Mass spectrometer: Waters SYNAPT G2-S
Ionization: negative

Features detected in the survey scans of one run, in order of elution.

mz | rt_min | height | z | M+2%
571.188 | 7.09 | 1.9e3 | - | -
630.300 | 7.09 | 1.8e3 | - | -
525.190 | 7.09 | 1.6e3 | - | -
781.167 | 7.09 | 1.5e3 | - | -
639.176 | 7.09 | 1.3e3 | - | -
697.284 | 7.09 | 1.2e3 | - | -
597.271 | 7.09 | 1.2e3 | - | -
707.163 | 7.09 | 1.1e3 | - | -
309.101 | 7.09 | 1.0e3 | - | -
775.149 | 7.09 | 7.6e2 | - | -
849.156 | 7.09 | 7.0e2 | - | -
570.310 | 7.09 | 6.7e2 | - | -
165.019 | 7.11 | 3.0e3 | - | -
490.236 | 7.11 | 2.7e3 | 1 | -
472.237 | 7.11 | 1.5e3 | - | -
313.119 | 7.11 | 1.1e3 | - | -
274.074 | 7.11 | 5.7e2 | - | -
413.217 | 7.11 | 5.7e2 | - | -
485.257 | 7.12 | 3.7e3 | - | -
469.226 | 7.12 | 1.4e3 | 1 | -
596.287 | 7.12 | 1.2e3 | - | -
335.101 | 7.12 | 1.1e3 | - | -
475.161 | 7.12 | 5.8e2 | - | -
342.063 | 7.12 | 5.6e2 | - | -
556.330 | 7.14 | 4.1e3 | - | -
471.311 | 7.14 | 4.0e3 | - | -
559.269 | 7.14 | 3.5e3 | 1 | 14
583.311 | 7.14 | 1.7e3 | - | -
651.242 | 7.14 | 1.2e3 | - | -
717.340 | 7.14 | 1.1e3 | - | -
489.174 | 7.14 | 9.0e2 | - | -
675.336 | 7.14 | 8.3e2 | - | -
310.930 | 7.14 | 7.6e2 | - | -
452.922 | 7.14 | 5.8e2 | - | -
555.293 | 7.17 | 4.4e3 | 1 | -
677.353 | 7.17 | 2.3e3 | 1 | 12
475.268 | 7.17 | 1.8e3 | 1 | -
541.284 | 7.17 | 1.0e3 | - | -
745.338 | 7.17 | 7.9e2 | - | -
543.256 | 7.17 | 7.7e2 | - | -
631.305 | 7.17 | 4.9e2 | - | -
637.319 | 7.19 | 4.9e3 | 1 | -
705.304 | 7.19 | 1.8e3 | - | -
567.317 | 7.19 | 1.0e3 | - | -
503.336 | 7.19 | 9.8e2 | - | -
567.259 | 7.19 | 8.9e2 | - | -
736.252 | 7.19 | 8.6e2 | - | -
384.935 | 7.19 | 7.3e2 | - | -
773.294 | 7.19 | 7.3e2 | - | -
387.237 | 7.19 | 7.1e2 | - | -
591.315 | 7.19 | 6.3e2 | - | -
665.356 | 7.19 | 5.5e2 | - | -
538.317 | 7.19 | 5.5e2 | - | -
540.300 | 7.20 | 3.7e3 | 1 | -
174.956 | 7.20 | 3.7e3 | - | -
619.347 | 7.20 | 2.9e3 | - | -
527.268 | 7.20 | 1.4e3 | - | -
661.321 | 7.20 | 1.3e3 | - | -
198.113 | 7.20 | 6.9e2 | - | -
608.287 | 7.20 | 5.6e2 | - | -
603.294 | 7.22 | 4.3e3 | 1 | 23
519.331 | 7.22 | 4.2e3 | 1 | 7
112.986 | 7.22 | 3.5e3 | - | -
517.316 | 7.22 | 3.2e3 | 1 | -
587.320 | 7.22 | 2.2e3 | 1 | -
527.265 | 7.22 | 2.2e3 | - | -
505.204 | 7.22 | 1.8e3 | - | -
530.285 | 7.22 | 1.5e3 | - | -
501.322 | 7.22 | 1.4e3 | - | -
481.317 | 7.22 | 6.6e2 | - | -
453.184 | 7.22 | 6.2e2 | - | -
378.918 | 7.22 | 5.7e2 | - | -
729.369 | 7.22 | 5.3e2 | - | -
858.519 | 7.22 | 5.1e2 | - | -
633.409 | 7.24 | 2.2e3 | - | -
566.314 | 7.24 | 1.2e3 | - | -
297.617 | 7.24 | 9.0e2 | - | -
469.227 | 7.24 | 8.4e2 | - | -
277.109 | 7.24 | 6.1e2 | - | -
587.400 | 7.24 | 6.0e2 | - | -
585.269 | 7.26 | 4.4e3 | 1 | 18
273.076 | 7.26 | 3.4e3 | - | -
614.206 | 7.26 | 2.2e3 | 1 | -
413.217 | 7.26 | 1.5e3 | - | -
663.337 | 7.26 | 1.4e3 | 1 | -
653.258 | 7.26 | 1.3e3 | 1 | -
721.355 | 7.26 | 5.7e2 | - | -
454.225 | 7.26 | 5.0e2 | - | -
647.322 | 7.27 | 4.7e3 | 1 | 11
645.327 | 7.27 | 3.6e3 | 1 | -
713.314 | 7.27 | 1.5e3 | - | -
508.274 | 7.27 | 7.1e2 | - | -
469.295 | 7.27 | 5.3e2 | - | -
702.250 | 7.29 | 3.5e3 | 1 | 13
545.278 | 7.29 | 3.3e3 | 1 | -
545.315 | 7.29 | 2.9e3 | 1 | -
462.284 | 7.29 | 2.6e3 | 1 | -
770.236 | 7.29 | 2.1e3 | 1 | -
1019.566 | 7.29 | 1.8e3 | 1 | 28
628.246 | 7.29 | 8.3e2 | - | -
